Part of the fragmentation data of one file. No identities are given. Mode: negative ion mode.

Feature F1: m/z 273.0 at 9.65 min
```
114.9(5)
158.9(100)
228.9(25)
```

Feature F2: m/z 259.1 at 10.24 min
```
196.0(6)
213.1(100)
231.0(18)
```

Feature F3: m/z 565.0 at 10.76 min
```
323.1(100)
324.2(10)
```

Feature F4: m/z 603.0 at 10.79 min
```
323.1(100)
324.2(10)
377.1(8)
441.0(31)
470.0(9)
483.0(29)
491.0(4)
560.1(52)
561.1(10)
585.1(23)
```

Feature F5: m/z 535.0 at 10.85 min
```
323.1(100)
```

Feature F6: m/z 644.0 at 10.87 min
```
282.2(5)
418.0(30)
441.0(12)
460.1(13)
465.3(5)
511.1(30)
532.0(5)
565.2(8)
601.1(100)
```

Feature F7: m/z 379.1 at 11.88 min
```
217.0(10)
341.2(100)
342.2(34)
343.2(10)
```

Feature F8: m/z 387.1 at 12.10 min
```
341.2(100)
```

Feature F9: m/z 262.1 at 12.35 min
```
95.9(24)
128.0(7)
142.0(49)
157.9(94)
172.1(5)
200.1(17)
202.0(100)
218.0(19)
219.0(6)
244.1(8)
```

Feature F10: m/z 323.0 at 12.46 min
```
96.9(11)
151.0(4)
211.0(100)
233.1(8)
280.0(35)
```

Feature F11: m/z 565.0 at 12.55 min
```
323.1(100)
```

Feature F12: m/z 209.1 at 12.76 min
```
84.9(10)
86.9(13)
99.0(5)
110.9(12)
128.9(100)
141.0(8)
158.9(50)
```

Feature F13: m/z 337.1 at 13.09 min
```
277.1(100)
```

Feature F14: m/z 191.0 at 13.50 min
```
111.0(100)
172.9(24)
```

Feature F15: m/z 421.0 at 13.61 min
```
191.0(100)
403.1(4)
```

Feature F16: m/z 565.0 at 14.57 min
```
323.1(100)
324.2(10)
```

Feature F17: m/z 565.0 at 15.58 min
```
323.0(100)
```

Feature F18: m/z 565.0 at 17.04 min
```
323.0(100)
```

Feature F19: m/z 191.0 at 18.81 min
```
110.9(100)
173.0(20)
```

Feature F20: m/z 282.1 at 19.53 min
```
150.0(100)
```

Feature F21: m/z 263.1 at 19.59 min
```
143.0(100)
177.1(17)
```

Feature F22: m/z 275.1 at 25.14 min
```
173.1(14)
199.1(10)
215.1(8)
233.1(35)
241.2(100)
258.3(5)
```

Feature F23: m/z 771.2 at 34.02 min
```
609.3(100)
610.2(24)
```

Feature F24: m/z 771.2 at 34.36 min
```
609.2(100)
```

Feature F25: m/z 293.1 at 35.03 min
```
89.0(4)
100.9(5)
113.0(7)
130.9(100)
173.1(6)
```

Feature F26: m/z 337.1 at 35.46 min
```
119.1(5)
163.0(100)
173.0(4)
191.1(8)
```

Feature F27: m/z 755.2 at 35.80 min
```
593.2(100)
```

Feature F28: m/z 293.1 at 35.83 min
```
100.9(4)
112.9(8)
118.9(5)
130.9(100)
173.0(9)
```

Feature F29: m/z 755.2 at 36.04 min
```
593.2(71)
594.3(100)
```

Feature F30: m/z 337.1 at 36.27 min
```
119.1(5)
163.0(100)
173.0(5)
191.0(8)
```

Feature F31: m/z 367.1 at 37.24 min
```
134.0(6)
193.0(100)
```

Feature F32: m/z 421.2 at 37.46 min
```
277.1(100)
```

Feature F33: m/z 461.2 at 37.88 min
```
415.2(100)
```

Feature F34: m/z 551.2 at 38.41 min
```
193.1(7)
341.2(9)
389.1(100)
```

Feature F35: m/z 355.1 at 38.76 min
```
134.0(4)
175.0(44)
193.0(100)
217.0(62)
235.2(10)
295.0(6)
```

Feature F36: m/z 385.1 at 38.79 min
```
164.0(5)
190.1(5)
205.1(56)
223.1(100)
247.0(60)
265.1(11)
295.1(4)
325.2(6)
```

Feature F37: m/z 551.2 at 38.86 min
```
193.0(7)
341.3(7)
389.1(100)
```

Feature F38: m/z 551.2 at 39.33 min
```
193.1(15)
389.1(100)
431.2(12)
461.1(26)
491.0(45)
533.3(7)
```

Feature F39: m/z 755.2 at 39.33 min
```
255.0(10)
271.1(20)
300.1(100)
301.1(48)
302.2(7)
325.2(7)
343.1(17)
489.2(31)
490.2(8)
591.2(53)
592.3(17)
609.3(25)
610.3(9)
737.3(11)
```

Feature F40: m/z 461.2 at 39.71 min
```
415.1(100)
```

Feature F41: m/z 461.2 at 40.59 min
```
415.1(100)
```

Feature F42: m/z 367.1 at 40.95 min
```
173.0(100)
186.0(6)
193.0(21)
204.1(4)
```

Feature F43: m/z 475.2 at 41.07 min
```
163.0(8)
325.0(5)
429.2(100)
```

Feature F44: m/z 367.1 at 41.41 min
```
173.0(100)
193.1(13)
```

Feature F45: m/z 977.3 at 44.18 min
```
300.1(5)
301.1(16)
315.1(8)
353.2(7)
609.2(100)
610.3(28)
668.6(8)
669.2(82)
670.3(31)
```

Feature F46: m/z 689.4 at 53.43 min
```
491.4(100)
```

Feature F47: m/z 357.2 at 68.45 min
```
268.9(4)
311.0(5)
313.2(11)
322.0(4)
323.3(8)
339.3(100)
341.5(16)
```

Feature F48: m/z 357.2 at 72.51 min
```
271.2(4)
299.3(5)
323.3(9)
339.2(100)
341.4(14)
```

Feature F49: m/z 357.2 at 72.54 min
```
229.2(4)
323.3(11)
339.3(100)
341.3(12)
```

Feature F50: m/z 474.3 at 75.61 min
```
277.3(100)
278.3(40)
```

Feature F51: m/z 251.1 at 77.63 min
```
105.1(3)
160.7(4)
189.3(2)
194.9(4)
206.8(8)
207.4(3)
208.3(3)
209.2(23)
211.0(4)
215.0(13)
222.1(5)
223.1(17)
233.0(10)
251.1(100)
```

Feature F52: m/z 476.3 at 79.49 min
```
279.3(100)
```

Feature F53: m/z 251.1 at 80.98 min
```
169.9(3)
173.8(3)
179.1(9)
189.1(7)
193.3(4)
195.3(8)
197.2(5)
206.0(3)
207.2(12)
209.1(16)
214.9(57)
222.8(7)
233.3(21)
251.1(100)
```

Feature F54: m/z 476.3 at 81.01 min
```
279.3(100)
```

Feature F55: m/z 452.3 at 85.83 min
```
255.2(100)
```

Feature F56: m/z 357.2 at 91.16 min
```
215.2(5)
229.3(5)
285.3(5)
297.3(6)
299.3(7)
313.1(4)
323.3(5)
339.3(100)
341.3(27)
```

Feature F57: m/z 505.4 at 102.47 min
```
443.5(9)
459.5(4)
461.5(6)
469.5(16)
487.5(100)
488.5(7)
```

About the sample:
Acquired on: LTQ-FT
